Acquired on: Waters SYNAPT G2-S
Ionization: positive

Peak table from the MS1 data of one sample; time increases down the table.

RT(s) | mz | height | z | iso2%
317 | 250.900 | 7.6e2 | - | -
317 | 179.918 | 4.5e2 | - | -
317 | 213.923 | 4.3e2 | - | -
317 | 143.959 | 3.0e2 | - | -
317 | 379.174 | 1.9e2 | - | -
320 | 268.911 | 1.9e3 | - | -
320 | 233.078 | 1.2e3 | - | -
320 | 112.956 | 1.1e3 | - | -
320 | 209.927 | 3.9e2 | - | -
320 | 309.131 | 3.5e2 | - | -
320 | 180.101 | 3.4e2 | - | -
320 | 116.951 | 3.1e2 | - | -
320 | 269.911 | 2.9e2 | - | -
320 | 201.887 | 2.6e2 | - | -
325 | 235.170 | 2.8e3 | - | -
325 | 370.222 | 2.5e3 | - | -
325 | 217.159 | 2.0e3 | - | -
325 | 126.972 | 1.3e3 | - | -
325 | 191.143 | 1.3e3 | - | -
325 | 192.949 | 5.6e2 | - | -
325 | 196.912 | 4.6e2 | - | -
325 | 110.009 | 4.1e2 | - | -
325 | 247.893 | 3.4e2 | - | -
325 | 134.061 | 2.7e2 | - | -
329 | 299.127 | 1.5e3 | - | -
329 | 254.023 | 1.1e3 | - | -
329 | 184.885 | 4.6e2 | - | -
329 | 307.860 | 4.2e2 | - | -
329 | 116.977 | 3.4e2 | - | -
329 | 286.921 | 3.3e2 | - | -
329 | 102.955 | 2.7e2 | - | -
333 | 199.021 | 2.6e3 | - | -
333 | 407.130 | 2.5e3 | - | -
333 | 253.142 | 1.8e3 | - | -
333 | 229.122 | 1.8e3 | - | -
333 | 123.081 | 1.7e3 | - | -
333 | 141.959 | 1.2e3 | - | -
333 | 453.204 | 7.1e2 | - | -
333 | 110.976 | 4.9e2 | - | -
333 | 199.182 | 3.6e2 | - | -
337 | 421.147 | 2.5e3 | - | -
337 | 431.186 | 2.1e3 | - | -
337 | 158.962 | 9.7e2 | - | -
337 | 117.935 | 9.1e2 | - | -
337 | 217.106 | 5.7e2 | - | -
341 | 401.177 | 2.3e3 | - | -
341 | 245.077 | 1.6e3 | - | -
341 | 239.059 | 1.3e3 | - | -
341 | 225.146 | 6.4e2 | - | -
341 | 410.150 | 4.3e2 | - | -
341 | 331.209 | 3.6e2 | - | -
345 | 345.187 | 1.9e3 | - | -
345 | 399.163 | 1.0e3 | - | -
345 | 425.180 | 8.2e2 | - | -
348 | 142.966 | 7.5e2 | - | -
348 | 277.105 | 5.8e2 | - | -
348 | 185.115 | 4.3e2 | - | -
353 | 203.107 | 2.8e3 | - | -
353 | 247.096 | 2.6e3 | - | -
353 | 223.132 | 1.7e3 | - | -
353 | 130.050 | 1.7e3 | - | -
353 | 367.173 | 1.6e3 | - | -
353 | 179.068 | 1.4e3 | - | -
353 | 487.232 | 9.6e2 | - | -
353 | 417.154 | 6.8e2 | - | -
357 | 391.134 | 1.4e3 | - | -
357 | 166.085 | 1.2e3 | - | -
357 | 373.145 | 9.2e2 | - | -
362 | 247.133 | 2.2e3 | - | -
362 | 423.163 | 2.1e3 | - | -
362 | 433.145 | 1.4e3 | - | -
362 | 205.086 | 1.1e3 | - | -
362 | 333.133 | 7.8e2 | - | -
362 | 488.247 | 7.7e2 | - | -
365 | 335.222 | 2.5e3 | - | -
365 | 201.127 | 2.2e3 | - | -
365 | 499.213 | 2.1e3 | - | -
365 | 137.097 | 2.0e3 | - | -
365 | 427.157 | 1.9e3 | - | -
365 | 193.085 | 1.6e3 | - | -
365 | 214.985 | 7.3e2 | - | -
370 | 298.142 | 2.2e3 | - | -
370 | 236.168 | 1.3e3 | - | -
374 | 471.220 | 2.9e3 | - | -
374 | 247.094 | 2.6e3 | - | -
374 | 377.194 | 2.2e3 | - | -
374 | 245.116 | 1.7e3 | - | -
374 | 205.122 | 1.5e3 | - | -
374 | 323.147 | 1.5e3 | - | -
374 | 243.138 | 1.1e3 | - | -
374 | 161.060 | 9.4e2 | - | -
377 | 527.245 | 2.7e3 | - | -
377 | 363.178 | 2.2e3 | - | -
377 | 163.149 | 2.2e3 | - | -
377 | 429.169 | 1.4e3 | - | -
377 | 267.174 | 1.3e3 | - | -
377 | 325.144 | 1.3e3 | - | -
377 | 215.143 | 1.2e3 | - | -
382 | 261.148 | 2.9e3 | - | -
382 | 195.138 | 2.5e3 | - | -
382 | 319.164 | 2.3e3 | - | -
382 | 177.128 | 2.2e3 | - | -
382 | 173.133 | 2.1e3 | - | -
382 | 305.136 | 1.9e3 | - | -
382 | 297.181 | 1.8e3 | - | -
382 | 128.062 | 1.6e3 | - | -
382 | 307.152 | 1.5e3 | - | -
382 | 227.143 | 1.3e3 | - | -
382 | 187.112 | 1.3e3 | - | -
382 | 155.086 | 1.2e3 | - | -
382 | 199.112 | 1.0e3 | - | -
382 | 165.070 | 9.1e2 | - | -
386 | 171.117 | 2.7e3 | - | -
386 | 323.183 | 2.7e3 | - | -
386 | 259.132 | 2.3e3 | - | -
386 | 137.060 | 2.3e3 | - | -
386 | 213.164 | 2.1e3 | - | -
386 | 157.102 | 2.1e3 | - | -
386 | 175.148 | 2.0e3 | - | -
386 | 249.185 | 2.0e3 | - | -
386 | 197.133 | 1.8e3 | - | -
386 | 239.164 | 1.8e3 | - | -
386 | 129.069 | 1.7e3 | - | -
386 | 185.132 | 1.7e3 | - | -
386 | 211.148 | 1.6e3 | - | -
386 | 451.157 | 1.5e3 | - | -
386 | 183.117 | 1.4e3 | - | -
386 | 141.070 | 1.3e3 | - | -
386 | 267.157 | 9.8e2 | - | -
390 | 481.204 | 2.6e3 | - | -
390 | 305.173 | 2.4e3 | - | -
390 | 173.096 | 2.2e3 | - | -
390 | 393.224 | 2.2e3 | - | -
390 | 203.143 | 2.1e3 | - | -
390 | 383.107 | 2.1e3 | - | -
390 | 351.215 | 1.7e3 | - | -
390 | 401.213 | 1.4e3 | - | -
390 | 395.240 | 1.4e3 | - | -
390 | 509.236 | 1.4e3 | - | -
390 | 441.172 | 1.1e3 | - | -
390 | 382.258 | 1.1e3 | - | -
390 | 325.198 | 1.1e3 | - | -
390 | 229.158 | 1.1e3 | - | -
390 | 407.203 | 1.1e3 | - | -
394 | 349.198 | 2.8e3 | - | -
394 | 303.157 | 2.7e3 | - | -
394 | 337.162 | 2.5e3 | - | -
394 | 221.154 | 2.4e3 | - | -
394 | 321.168 | 2.3e3 | - | -
394 | 247.169 | 2.1e3 | - | -
394 | 335.184 | 2.1e3 | - | -
394 | 353.194 | 2.0e3 | - | -
394 | 316.157 | 2.0e3 | - | -
394 | 375.177 | 2.0e3 | - | -
394 | 163.112 | 1.9e3 | - | -
394 | 301.141 | 1.8e3 | - | -
394 | 530.264 | 1.8e3 | - | -
394 | 319.152 | 1.7e3 | - | -
394 | 273.185 | 1.6e3 | - | -
394 | 333.206 | 1.4e3 | - | -
394 | 241.195 | 1.2e3 | - | -
394 | 379.174 | 1.1e3 | - | -
394 | 169.102 | 1.1e3 | - | -
394 | 123.081 | 8.8e2 | - | -
394 | 213.128 | 8.3e2 | - | -
394 | 231.175 | 8.1e2 | - | -
394 | 159.081 | 8.0e2 | - | -
394 | 405.188 | 7.6e2 | - | -
399 | 297.186 | 2.9e3 | - | -
399 | 245.153 | 2.6e3 | - | -
399 | 265.142 | 2.2e3 | - | -
399 | 143.086 | 1.9e3 | - | -
399 | 531.218 | 1.8e3 | - | -
399 | 339.178 | 1.5e3 | - | -
399 | 333.168 | 1.2e3 | - | -
399 | 553.259 | 1.1e3 | - | -
399 | 361.199 | 1.0e3 | - | -
402 | 109.101 | 2.7e3 | - | -
402 | 433.183 | 2.5e3 | - | -
402 | 231.138 | 2.5e3 | - | -
402 | 263.163 | 2.5e3 | - | -
402 | 425.179 | 2.1e3 | - | -
402 | 257.153 | 2.1e3 | - | -
402 | 249.148 | 1.8e3 | - | -
402 | 191.143 | 1.7e3 | - | -
402 | 393.189 | 1.7e3 | - | -
402 | 423.199 | 1.5e3 | - | -
402 | 461.177 | 1.4e3 | - | -
402 | 351.180 | 8.7e2 | - | -
402 | 547.359 | 7.4e2 | - | -
406 | 219.138 | 2.9e3 | - | -
406 | 317.137 | 2.6e3 | - | -
406 | 207.174 | 2.4e3 | - | -
406 | 483.218 | 2.0e3 | - | -
406 | 291.157 | 1.9e3 | - | -
406 | 415.229 | 1.5e3 | - | -
406 | 377.230 | 1.5e3 | - | -
406 | 275.200 | 1.5e3 | - | -
406 | 539.282 | 1.5e3 | - | -
406 | 289.179 | 1.0e3 | - | -
406 | 261.184 | 1.0e3 | - | -
406 | 121.065 | 9.2e2 | - | -
406 | 165.128 | 7.7e2 | - | -
411 | 175.112 | 2.5e3 | - | -
411 | 463.191 | 2.1e3 | - | -
411 | 193.122 | 2.0e3 | - | -
411 | 521.271 | 1.6e3 | - | -
411 | 203.107 | 1.5e3 | - | -
411 | 354.133 | 1.4e3 | - | -
411 | 454.212 | 1.3e3 | - | -
411 | 429.242 | 1.1e3 | - | -
411 | 395.205 | 1.0e3 | - | -
411 | 451.228 | 9.7e2 | - | -
411 | 543.328 | 7.0e2 | - | -
414 | 359.184 | 2.3e3 | - | -
414 | 561.340 | 2.1e3 | - | -
414 | 465.209 | 1.9e3 | - | -
414 | 425.214 | 1.9e3 | - | -
414 | 326.137 | 1.7e3 | - | -
414 | 375.214 | 1.2e3 | - | -
414 | 373.195 | 1.1e3 | - | -
414 | 315.195 | 9.4e2 | - | -
419 | 217.122 | 2.8e3 | - | -
419 | 265.179 | 2.2e3 | - | -
419 | 324.121 | 1.8e3 | - | -
419 | 533.234 | 1.8e3 | - | -
419 | 189.128 | 1.5e3 | - | -
419 | 455.225 | 1.5e3 | - | -
419 | 549.338 | 1.1e3 | - | -
419 | 291.195 | 7.9e2 | - | -
419 | 414.269 | 7.9e2 | - | -
419 | 493.240 | 7.1e2 | - | -
423 | 339.268 | 2.9e3 | - | -
423 | 409.221 | 2.6e3 | - | -
423 | 251.201 | 2.0e3 | - | -
423 | 149.133 | 2.0e3 | - | -
423 | 309.204 | 1.6e3 | - | -
423 | 321.258 | 1.3e3 | - | -
423 | 501.206 | 1.2e3 | - | -
423 | 507.217 | 9.7e2 | - | -
423 | 337.199 | 8.8e2 | - | -
428 | 609.361 | 2.6e3 | - | -
428 | 215.179 | 1.9e3 | - | -
428 | 329.174 | 1.7e3 | - | -
428 | 263.200 | 1.7e3 | - | -
428 | 365.231 | 1.4e3 | - | -
428 | 347.183 | 1.4e3 | - | -
428 | 227.179 | 1.1e3 | - | -
428 | 303.194 | 1.0e3 | - | -
428 | 523.248 | 1.0e3 | - | -
428 | 481.204 | 9.3e2 | - | -
428 | 345.202 | 6.8e2 | - | -
431 | 309.167 | 2.2e3 | - | -
431 | 631.342 | 2.1e3 | - | -
431 | 379.246 | 1.9e3 | - | -
431 | 384.274 | 1.6e3 | - | -
431 | 487.251 | 1.5e3 | - | -
431 | 353.176 | 1.4e3 | - | -
431 | 529.201 | 6.1e2 | - | -
431 | 311.186 | 5.1e2 | - | -
435 | 536.248 | 1.7e3 | - | -
435 | 467.223 | 1.2e3 | - | -
435 | 229.195 | 7.9e2 | - | -
435 | 303.157 | 5.4e2 | - | -
435 | 533.313 | 5.0e2 | - | -
439 | 339.178 | 2.3e3 | - | -
439 | 523.286 | 2.1e3 | - | -
439 | 481.239 | 1.1e3 | - | -
439 | 330.175 | 6.2e2 | - | -
439 | 483.257 | 5.1e2 | - | -
439 | 417.187 | 3.6e2 | - | -
443 | 419.241 | 1.8e3 | - | -
443 | 469.240 | 1.3e3 | - | -
443 | 383.166 | 7.5e2 | - | -
443 | 243.209 | 7.3e2 | - | -
443 | 635.378 | 6.7e2 | - | -
443 | 209.154 | 5.3e2 | - | -
448 | 319.190 | 2.8e3 | - | -
448 | 495.255 | 1.1e3 | - | -
448 | 515.227 | 6.8e2 | - | -
448 | 357.204 | 5.6e2 | - | -
448 | 457.275 | 5.3e2 | - | -
448 | 317.172 | 4.1e2 | - | -
451 | 441.185 | 2.6e3 | - | -
451 | 278.175 | 1.1e3 | - | -
451 | 519.255 | 1.1e3 | - | -
451 | 119.086 | 7.0e2 | - | -
451 | 507.255 | 6.3e2 | - | -
451 | 137.964 | 4.2e2 | - | -
451 | 195.089 | 3.2e2 | - | -
456 | 299.125 | 2.2e3 | - | -
456 | 464.283 | 1.6e3 | - | -
456 | 149.024 | 1.4e3 | - | -
456 | 361.200 | 7.2e2 | - | -
456 | 471.254 | 6.6e2 | - | -
459 | 493.276 | 1.9e3 | - | -
459 | 537.306 | 1.0e3 | - | -
459 | 504.273 | 6.4e2 | - | -
459 | 351.255 | 4.9e2 | - | -
459 | 195.910 | 4.4e2 | - | -
459 | 205.196 | 3.2e2 | - | -
463 | 329.172 | 2.3e3 | - | -
463 | 433.185 | 5.4e2 | - | -
463 | 112.967 | 3.8e2 | - | -
463 | 101.964 | 3.7e2 | - | -
463 | 146.981 | 2.3e2 | - | -
468 | 277.179 | 7.9e2 | - | -
468 | 505.276 | 7.6e2 | - | -
468 | 465.283 | 5.9e2 | - | -
468 | 535.285 | 4.8e2 | - | -
468 | 423.199 | 3.9e2 | - | -
468 | 116.972 | 2.9e2 | - | -
468 | 352.251 | 2.4e2 | - | -
471 | 350.253 | 2.4e3 | - | -
471 | 117.960 | 1.3e3 | - | -
471 | 287.162 | 9.6e2 | - | -
471 | 236.165 | 4.0e2 | - | -
471 | 125.988 | 3.7e2 | - | -
471 | 247.171 | 3.6e2 | - | -
471 | 309.144 | 2.9e2 | - | -
471 | 140.962 | 2.5e2 | - | -
471 | 361.233 | 2.0e2 | - | -
476 | 259.168 | 1.1e3 | - | -
476 | 191.179 | 9.3e2 | - | -
476 | 379.244 | 2.2e2 | - | -
479 | 311.219 | 5.2e2 | - | -
479 | 145.955 | 3.4e2 | - | -
479 | 142.991 | 3.0e2 | - | -
479 | 125.966 | 1.6e2 | - | -
484 | 329.230 | 2.1e3 | - | -
484 | 280.097 | 3.8e2 | - | -
484 | 345.200 | 2.9e2 | - | -
484 | 221.164 | 1.8e2 | - | -
487 | 337.235 | 2.8e3 | - | -
487 | 237.146 | 1.0e3 | - | -
487 | 186.185 | 9.4e2 | - | -
487 | 259.165 | 4.6e2 | - | -
487 | 361.147 | 3.9e2 | - | -
487 | 227.128 | 1.4e2 | - | -
491 | 307.188 | 2.1e3 | - | -
491 | 102.955 | 6.5e2 | - | -
491 | 182.962 | 4.7e2 | - | -
495 | 367.245 | 1.6e3 | - | -
495 | 256.300 | 8.1e2 | - | -
495 | 175.132 | 7.1e2 | - | -
495 | 215.890 | 5.4e2 | - | -
495 | 133.975 | 3.7e2 | - | -
495 | 305.159 | 2.7e2 | - | -
495 | 138.971 | 2.0e2 | - | -
499 | 241.178 | 1.4e3 | - | -
499 | 249.183 | 9.5e2 | - | -
499 | 143.960 | 6.6e2 | - | -
499 | 156.043 | 5.0e2 | - | -
499 | 119.957 | 2.9e2 | - | -
499 | 157.084 | 2.5e2 | - | -
499 | 123.116 | 2.4e2 | - | -
504 | 271.188 | 1.4e3 | - | -
504 | 385.179 | 1.3e3 | - | -
504 | 235.205 | 4.0e2 | - | -
504 | 251.126 | 3.6e2 | - | -
504 | 167.986 | 3.6e2 | - | -
504 | 116.973 | 3.3e2 | - | -
507 | 286.311 | 2.4e3 | - | -
507 | 393.226 | 7.6e2 | - | -
507 | 329.207 | 6.2e2 | - | -
507 | 283.188 | 4.9e2 | - | -
507 | 143.981 | 4.9e2 | - | -
507 | 321.203 | 3.3e2 | - | -
507 | 332.094 | 2.6e2 | - | -
512 | 126.960 | 1.2e3 | - | -
512 | 243.136 | 1.1e3 | - | -
512 | 284.331 | 7.7e2 | - | -
512 | 165.991 | 7.7e2 | - | -
512 | 245.879 | 2.7e2 | - | -
512 | 311.127 | 2.4e2 | - | -
515 | 326.378 | 2.8e3 | 1 | -
515 | 133.064 | 1.9e3 | - | -
515 | 161.097 | 1.1e3 | - | -
515 | 140.996 | 5.3e2 | - | -
515 | 132.056 | 3.7e2 | - | -
515 | 309.205 | 2.7e2 | - | -
515 | 302.079 | 2.4e2 | - | -
519 | 141.984 | 2.7e3 | - | -
519 | 263.198 | 8.6e2 | - | -
519 | 243.884 | 6.3e2 | - | -
519 | 138.980 | 2.7e2 | - | -
523 | 335.219 | 2.4e3 | - | -
523 | 100.510 | 8.6e2 | - | -
523 | 105.034 | 6.4e2 | - | -
523 | 125.971 | 2.8e2 | - | -
523 | 331.212 | 2.1e2 | - | -
527 | 395.239 | 2.5e3 | - | -
527 | 430.389 | 1.8e3 | - | -
527 | 415.272 | 3.9e2 | - | -
527 | 101.957 | 3.2e2 | - | -
527 | 101.965 | 2.9e2 | - | -
531 | 277.213 | 1.5e3 | - | -
531 | 279.193 | 6.2e2 | - | -
531 | 595.343 | 4.0e2 | - | -
535 | 149.024 | 2.6e3 | - | -
